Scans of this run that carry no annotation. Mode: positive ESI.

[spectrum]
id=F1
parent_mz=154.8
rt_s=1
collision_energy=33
# Ion m/z,Relative
136.9,100
135.9,59
108.9,16
109.9,10
138.1,6
127.0,5
155.0,5
95.0,4
121.8,4
126.1,4
122.8,3
118.8,3
108.0,3
111.0,2

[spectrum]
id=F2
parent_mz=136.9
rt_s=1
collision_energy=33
# Ion m/z,Relative
119.0,100
118.1,4
136.8,3

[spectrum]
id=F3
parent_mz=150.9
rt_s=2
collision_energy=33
# Ion m/z,Relative
132.9,100
122.9,55
131.9,22
151.1,21
122.0,7
107.0,3
88.9,3
105.0,2

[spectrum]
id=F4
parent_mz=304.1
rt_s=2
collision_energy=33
# Ion m/z,Relative
286.8,100
199.2,18
285.2,2

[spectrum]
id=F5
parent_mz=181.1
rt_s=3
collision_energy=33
# Ion m/z,Relative
134.0,100
133.1,61
163.0,31
135.1,29
161.9,7
164.0,6
132.1,5
136.2,2
149.0,2
161.0,2

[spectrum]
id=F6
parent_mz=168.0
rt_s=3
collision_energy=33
# Ion m/z,Relative
149.9,100
150.9,56
120.9,50
148.9,33
122.1,27
140.1,27
139.0,15
134.9,8
123.0,7
131.1,3
130.0,3
107.1,3
125.1,3
124.1,3

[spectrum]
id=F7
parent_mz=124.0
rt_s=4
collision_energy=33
# Ion m/z,Relative
106.9,100
123.9,62
67.9,7
105.9,4
94.9,4
78.9,3

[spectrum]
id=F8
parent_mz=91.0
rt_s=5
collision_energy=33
# Ion m/z,Relative
91.0,100
72.9,19
71.9,1

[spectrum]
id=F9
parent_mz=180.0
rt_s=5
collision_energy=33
# Ion m/z,Relative
163.0,100
133.0,78
134.0,64
161.9,19
135.1,19
160.9,18
132.1,12
146.9,8
150.9,6
122.9,6
151.9,4
137.0,2

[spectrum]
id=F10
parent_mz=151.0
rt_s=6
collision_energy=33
# Ion m/z,Relative
123.0,100
131.8,78
132.9,61
151.0,38
122.1,19
124.0,16
107.0,7
109.0,7
134.1,5
88.9,4
105.0,4
131.2,4
149.2,3
104.0,3

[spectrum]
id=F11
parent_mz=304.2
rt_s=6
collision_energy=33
# Ion m/z,Relative
286.8,100
199.2,16
285.4,3

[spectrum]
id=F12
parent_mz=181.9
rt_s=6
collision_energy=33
# Ion m/z,Relative
133.9,100
132.9,48
135.0,42
163.9,24
162.9,6
135.9,6
164.9,3
161.9,3
148.9,2

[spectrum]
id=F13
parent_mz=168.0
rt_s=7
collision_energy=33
# Ion m/z,Relative
149.8,100
121.0,38
151.0,35
149.0,31
121.9,21
140.0,19
139.0,11
134.9,7
123.0,4
168.0,4
131.9,3
129.9,3
124.9,2
131.1,2

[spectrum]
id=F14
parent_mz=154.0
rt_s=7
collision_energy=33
# Ion m/z,Relative
135.9,100
135.0,26
107.0,6
124.9,6
120.9,5
137.0,5
109.1,4
153.9,4
94.9,4

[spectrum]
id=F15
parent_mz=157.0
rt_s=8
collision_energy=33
# Ion m/z,Relative
138.9,100
137.9,13
157.1,8
111.0,7
121.0,6
101.9,6
124.9,6
114.0,6
129.0,5
82.9,5
96.9,5
140.0,5
127.8,4
83.9,3

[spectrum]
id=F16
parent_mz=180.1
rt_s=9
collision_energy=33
# Ion m/z,Relative
163.0,100
134.0,84
133.0,69
135.1,20
161.9,18
160.9,10
132.1,8
151.1,5
123.0,4
146.8,3
179.9,3
152.1,2
136.1,2

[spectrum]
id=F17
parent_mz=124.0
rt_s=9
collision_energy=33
# Ion m/z,Relative
106.9,100
123.9,66
67.8,7
94.9,5
78.8,3

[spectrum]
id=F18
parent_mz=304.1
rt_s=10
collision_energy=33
# Ion m/z,Relative
286.9,100
199.1,18
286.3,15

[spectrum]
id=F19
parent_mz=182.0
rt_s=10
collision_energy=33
# Ion m/z,Relative
134.1,100
133.1,50
135.0,41
164.0,20
163.2,9
136.1,5
165.1,5
162.0,3
104.9,3

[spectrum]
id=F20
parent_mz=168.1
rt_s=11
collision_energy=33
# Ion m/z,Relative
149.8,100
120.8,47
149.0,45
151.0,44
140.0,25
121.9,22
139.0,15
134.9,7
123.0,7
167.8,3
131.0,3
132.0,3
84.9,2
141.1,2

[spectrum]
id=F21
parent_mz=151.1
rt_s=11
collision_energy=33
# Ion m/z,Relative
123.0,100
131.8,63
133.0,42
151.0,33
124.0,16
122.1,13
107.0,5
108.9,5
134.0,5
105.0,4
89.1,4

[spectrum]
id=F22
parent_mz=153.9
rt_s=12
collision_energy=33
# Ion m/z,Relative
135.8,100
135.0,26
125.0,6
109.0,6
107.0,6
120.9,5
153.8,5
137.0,4
94.9,3
125.9,3

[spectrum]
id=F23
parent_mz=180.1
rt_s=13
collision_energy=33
# Ion m/z,Relative
162.9,100
134.0,99
133.1,88
135.0,24
162.0,22
161.0,14
131.9,11
123.0,5
151.0,5
147.1,4
152.1,3
180.2,3

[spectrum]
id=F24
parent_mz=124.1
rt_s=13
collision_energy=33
# Ion m/z,Relative
106.9,100
123.9,61
67.8,8
79.0,3
94.8,3
105.9,3

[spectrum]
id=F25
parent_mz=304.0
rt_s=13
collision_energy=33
# Ion m/z,Relative
286.9,100
199.1,19
285.5,5
111.1,2

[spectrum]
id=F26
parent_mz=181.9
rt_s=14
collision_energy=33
# Ion m/z,Relative
134.0,100
133.1,58
135.1,44
164.0,15
163.2,9
136.1,6
162.0,3
165.0,3

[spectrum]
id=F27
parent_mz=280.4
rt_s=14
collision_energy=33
# Ion m/z,Relative
204.9,100
149.0,52
204.3,15
205.9,11
150.0,5
223.1,5

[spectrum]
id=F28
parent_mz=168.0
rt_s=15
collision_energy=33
# Ion m/z,Relative
149.9,100
151.1,46
121.0,32
149.0,29
140.0,26
122.0,15
139.0,9
123.0,6
134.7,5
167.9,4
131.8,3
125.1,3
84.0,2

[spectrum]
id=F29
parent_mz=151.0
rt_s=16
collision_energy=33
# Ion m/z,Relative
123.1,100
131.7,71
132.9,45
151.0,33
124.1,17
122.1,16
108.8,6
105.0,6
89.1,5
107.0,5
130.8,4
133.9,3

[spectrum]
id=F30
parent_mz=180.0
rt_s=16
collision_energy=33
# Ion m/z,Relative
163.1,100
133.0,62
134.0,61
162.0,20
135.0,16
160.9,16
131.9,10
123.1,6
151.0,5
146.9,3
152.0,3
180.1,3

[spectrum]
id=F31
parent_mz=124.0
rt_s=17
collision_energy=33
# Ion m/z,Relative
106.8,100
124.0,68
67.7,6
94.9,3
78.9,2

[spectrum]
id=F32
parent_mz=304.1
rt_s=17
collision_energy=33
# Ion m/z,Relative
287.0,100
286.3,24
199.1,22
111.0,2

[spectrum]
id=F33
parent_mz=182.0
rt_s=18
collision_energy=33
# Ion m/z,Relative
133.9,100
132.9,50
135.0,41
164.0,25
163.3,11
136.0,6
164.9,4
162.0,3
148.9,2
161.0,2

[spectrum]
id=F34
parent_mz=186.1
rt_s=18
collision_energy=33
# Ion m/z,Relative
169.1,100
167.0,72
168.1,40
109.9,25
157.0,22
170.1,18
139.0,14
151.1,11
157.9,9
123.0,8
149.0,8
138.1,6
153.0,5
150.1,5

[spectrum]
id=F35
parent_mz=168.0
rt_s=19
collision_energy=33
# Ion m/z,Relative
149.8,100
151.0,47
120.9,41
148.9,30
122.0,22
140.1,18
139.0,12
123.0,6
134.8,5
167.9,4
131.1,3
130.1,3
107.0,2
124.9,2

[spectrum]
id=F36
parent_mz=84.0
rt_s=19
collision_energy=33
# Ion m/z,Relative
83.8,100
83.2,12

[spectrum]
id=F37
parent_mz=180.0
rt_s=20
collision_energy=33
# Ion m/z,Relative
163.0,100
133.0,55
134.1,50
162.0,21
160.9,15
135.1,15
132.1,14
150.9,8
123.0,6
146.9,4
152.0,4
180.1,3

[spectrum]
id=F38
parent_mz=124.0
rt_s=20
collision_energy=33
# Ion m/z,Relative
107.0,100
123.9,52
67.9,7
95.0,3

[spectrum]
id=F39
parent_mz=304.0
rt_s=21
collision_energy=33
# Ion m/z,Relative
286.8,100
199.1,15
285.2,2

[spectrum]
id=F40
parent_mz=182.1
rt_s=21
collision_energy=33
# Ion m/z,Relative
134.0,100
133.0,55
135.0,41
164.0,21
163.3,12
136.1,6
165.0,5
162.0,3
105.0,2
149.0,2

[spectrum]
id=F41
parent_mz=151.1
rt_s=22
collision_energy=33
# Ion m/z,Relative
123.0,100
131.9,65
133.0,39
151.0,29
124.0,17
121.9,13
106.9,6
89.0,6
109.0,6
134.0,4
105.1,4

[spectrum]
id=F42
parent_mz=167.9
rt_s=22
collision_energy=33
# Ion m/z,Relative
149.9,100
151.0,58
121.0,40
149.0,28
139.9,25
122.1,21
138.9,13
123.1,7
134.9,4
168.0,4
84.0,3
129.9,3
131.0,3
107.1,2

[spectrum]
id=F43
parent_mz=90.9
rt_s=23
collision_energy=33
# Ion m/z,Relative
91.0,100
72.9,11

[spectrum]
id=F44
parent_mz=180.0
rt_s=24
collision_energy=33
# Ion m/z,Relative
162.9,100
133.0,56
134.0,52
161.9,17
135.1,14
160.9,13
132.0,9
151.0,7
123.0,5
152.0,4
146.9,3
180.1,3

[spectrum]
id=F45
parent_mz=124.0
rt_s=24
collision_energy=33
# Ion m/z,Relative
106.9,100
123.9,61
67.8,7
106.2,6
94.9,3
78.9,3

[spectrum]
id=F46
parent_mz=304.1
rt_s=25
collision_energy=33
# Ion m/z,Relative
286.8,100
199.1,16

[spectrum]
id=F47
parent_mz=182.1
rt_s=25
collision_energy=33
# Ion m/z,Relative
134.0,100
133.0,47
135.0,42
163.9,26
163.0,8
136.1,7
164.9,5
105.0,3
161.9,3
160.9,2

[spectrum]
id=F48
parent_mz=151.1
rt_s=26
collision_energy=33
# Ion m/z,Relative
123.0,100
131.8,57
132.9,38
151.0,30
124.0,16
122.1,15
107.0,6
108.8,6
89.0,4
105.0,4
133.9,3

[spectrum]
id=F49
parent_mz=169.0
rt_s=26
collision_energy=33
# Ion m/z,Relative
140.9,100
151.1,41
150.0,18
152.1,13
140.0,8
121.9,6
123.0,5

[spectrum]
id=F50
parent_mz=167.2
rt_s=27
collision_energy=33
# Ion m/z,Relative
149.0,100
121.0,96
150.0,40
147.8,29
138.9,27
140.0,18
120.0,16
123.0,13
138.0,11
166.9,9
124.0,8
122.1,7
125.1,6
134.9,6

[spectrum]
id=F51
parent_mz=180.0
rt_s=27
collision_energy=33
# Ion m/z,Relative
163.1,100
133.0,51
134.0,45
161.9,18
135.1,13
160.9,12
131.9,10
151.0,7
146.8,5
180.0,4
122.9,3
152.0,3

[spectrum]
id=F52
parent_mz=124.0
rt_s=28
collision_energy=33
# Ion m/z,Relative
106.9,100
123.9,56
67.9,7
106.2,6
94.9,4
78.9,2

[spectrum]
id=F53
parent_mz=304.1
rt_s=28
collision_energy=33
# Ion m/z,Relative
286.8,100
199.1,13

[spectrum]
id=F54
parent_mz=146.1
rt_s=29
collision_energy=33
# Ion m/z,Relative
129.0,100
71.9,45
75.0,23
111.9,13
146.1,6
57.8,3
126.9,3

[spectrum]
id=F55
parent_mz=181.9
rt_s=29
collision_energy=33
# Ion m/z,Relative
134.1,100
133.1,55
135.0,44
164.0,25
163.1,8
136.0,7
162.0,4
165.1,4
148.9,2
161.0,2

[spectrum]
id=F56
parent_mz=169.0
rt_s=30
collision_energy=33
# Ion m/z,Relative
141.1,100
151.1,42
149.9,16
140.1,10
152.1,10
121.9,6
123.0,5
109.0,2

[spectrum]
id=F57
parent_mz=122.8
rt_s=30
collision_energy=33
# Ion m/z,Relative
104.7,100
123.0,60
95.0,3
78.8,3

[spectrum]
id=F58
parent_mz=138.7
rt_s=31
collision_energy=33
# Ion m/z,Relative
120.8,100
139.0,20
120.1,13
92.8,7
95.0,6
110.0,6
111.0,4
68.9,3
129.8,3
82.9,3
122.0,2

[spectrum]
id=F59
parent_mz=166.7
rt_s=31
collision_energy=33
# Ion m/z,Relative
148.8,100
134.9,15
121.0,12
139.0,5
167.0,5
123.1,3

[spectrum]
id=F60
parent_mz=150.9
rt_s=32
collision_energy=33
# Ion m/z,Relative
132.8,100
150.9,8
123.0,6
132.0,5

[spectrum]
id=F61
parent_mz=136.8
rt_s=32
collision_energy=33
# Ion m/z,Relative
137.0,100
117.7,71
92.9,51
119.0,27
109.0,22
107.9,9
89.9,8
94.8,8
88.8,6
81.0,6
90.8,5
120.8,4
107.1,3
104.0,3

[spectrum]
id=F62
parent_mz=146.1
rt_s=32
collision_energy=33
# Ion m/z,Relative
129.1,100
71.8,47
74.8,25
111.9,13
146.1,5
57.9,3
114.9,2

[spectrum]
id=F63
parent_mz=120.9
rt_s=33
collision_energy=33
# Ion m/z,Relative
102.8,100
101.9,11
120.9,6

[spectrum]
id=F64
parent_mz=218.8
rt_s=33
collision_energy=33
# Ion m/z,Relative
200.9,100
218.8,46

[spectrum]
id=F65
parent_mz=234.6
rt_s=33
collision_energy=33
# Ion m/z,Relative
215.9,100
217.1,61
234.8,33
189.1,23
207.1,11
188.0,8
203.0,5
202.0,5
206.0,3
163.0,3
184.0,3
156.9,2
84.9,2
191.1,2

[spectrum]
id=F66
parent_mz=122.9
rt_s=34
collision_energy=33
# Ion m/z,Relative
104.8,100
123.1,5

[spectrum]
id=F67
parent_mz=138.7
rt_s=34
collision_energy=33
# Ion m/z,Relative
120.9,100
92.9,77
139.1,60
120.0,24
111.0,16
108.8,12
110.0,11
127.0,10
83.0,10
68.8,9
94.1,8
95.0,8
97.1,7
129.6,7

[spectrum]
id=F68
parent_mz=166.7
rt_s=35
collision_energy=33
# Ion m/z,Relative
148.8,100
147.9,90
134.9,64
139.0,35
120.9,28
123.1,22
138.1,18
166.9,14
133.7,13
120.0,11
152.8,9
157.0,6
122.1,5
119.0,3

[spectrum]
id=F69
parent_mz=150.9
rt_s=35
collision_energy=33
# Ion m/z,Relative
132.9,100
150.8,8
123.0,3

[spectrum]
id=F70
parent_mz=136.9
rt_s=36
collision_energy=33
# Ion m/z,Relative
137.1,100
117.8,49
118.8,41
92.9,33
109.0,18
89.9,11
95.0,10
108.1,5
88.8,4
110.0,3
100.0,3
104.0,2
80.0,2

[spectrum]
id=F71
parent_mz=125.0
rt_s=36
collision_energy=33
# Ion m/z,Relative
106.9,100
124.9,48
105.9,3
92.8,3

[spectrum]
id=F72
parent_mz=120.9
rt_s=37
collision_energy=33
# Ion m/z,Relative
102.7,100
102.0,9
121.0,3

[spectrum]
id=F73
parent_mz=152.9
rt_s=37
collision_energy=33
# Ion m/z,Relative
134.8,100
133.8,68
152.9,9
124.2,4
132.9,3
106.9,3
109.0,2
107.9,2

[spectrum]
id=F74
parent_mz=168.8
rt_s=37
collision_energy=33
# Ion m/z,Relative
122.9,100
141.0,3

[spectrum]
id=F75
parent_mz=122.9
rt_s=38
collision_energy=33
# Ion m/z,Relative
122.9,100

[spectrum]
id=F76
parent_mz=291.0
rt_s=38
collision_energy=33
# Ion m/z,Relative
206.8,100

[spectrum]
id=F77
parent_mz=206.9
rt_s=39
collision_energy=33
# Ion m/z,Relative
122.7,100
104.0,11

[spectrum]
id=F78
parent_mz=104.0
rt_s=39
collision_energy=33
# Ion m/z,Relative
103.9,100

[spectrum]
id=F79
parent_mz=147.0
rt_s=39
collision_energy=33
# Ion m/z,Relative
129.9,100

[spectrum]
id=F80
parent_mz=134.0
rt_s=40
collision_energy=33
# Ion m/z,Relative
115.8,100
86.8,56
87.8,28
133.9,9

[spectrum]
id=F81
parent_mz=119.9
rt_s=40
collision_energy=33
# Ion m/z,Relative
101.9,100
73.9,88
119.9,65

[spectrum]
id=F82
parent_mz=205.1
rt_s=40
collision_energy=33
# Ion m/z,Relative
187.1,100
170.0,37
186.2,12
169.0,7
188.1,4

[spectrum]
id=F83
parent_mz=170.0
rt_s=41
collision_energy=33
# Ion m/z,Relative
77.8,100
151.9,95
73.8,34
141.0,18
151.0,14
123.0,10
134.0,7
153.0,6
55.9,6
78.9,4
101.9,3

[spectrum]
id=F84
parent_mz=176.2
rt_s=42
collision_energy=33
# Ion m/z,Relative
158.9,100
160.0,2

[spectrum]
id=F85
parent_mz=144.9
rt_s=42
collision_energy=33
# Ion m/z,Relative
126.9,100
85.0,9
96.8,8
98.9,7
117.0,4
73.0,4
97.9,3
68.9,3
109.0,2

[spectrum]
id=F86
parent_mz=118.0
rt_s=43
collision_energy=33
# Ion m/z,Relative
117.9,100
100.0,62
86.8,9
101.0,6

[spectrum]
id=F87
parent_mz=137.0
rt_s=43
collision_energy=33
# Ion m/z,Relative
118.9,100
90.8,37
108.7,18

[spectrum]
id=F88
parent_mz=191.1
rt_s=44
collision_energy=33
# Ion m/z,Relative
173.0,100
174.0,30
61.8,22

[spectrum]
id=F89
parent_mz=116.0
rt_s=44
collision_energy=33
# Ion m/z,Relative
116.0,100
69.8,30

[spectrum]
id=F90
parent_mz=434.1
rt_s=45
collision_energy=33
# Ion m/z,Relative
416.9,100
255.0,50
416.2,13

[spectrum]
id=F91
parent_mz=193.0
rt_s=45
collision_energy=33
# Ion m/z,Relative
146.8,100
156.9,88
175.0,12
164.8,9
139.1,4
129.0,4
174.3,2

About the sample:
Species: Nicotiana tabacum
Strain: White Burley
Material: leaf
Method: LC-MS positive ion mode, Thermo LTQ
Dataset: M-CMV infected Nicotiana tabacum
Repository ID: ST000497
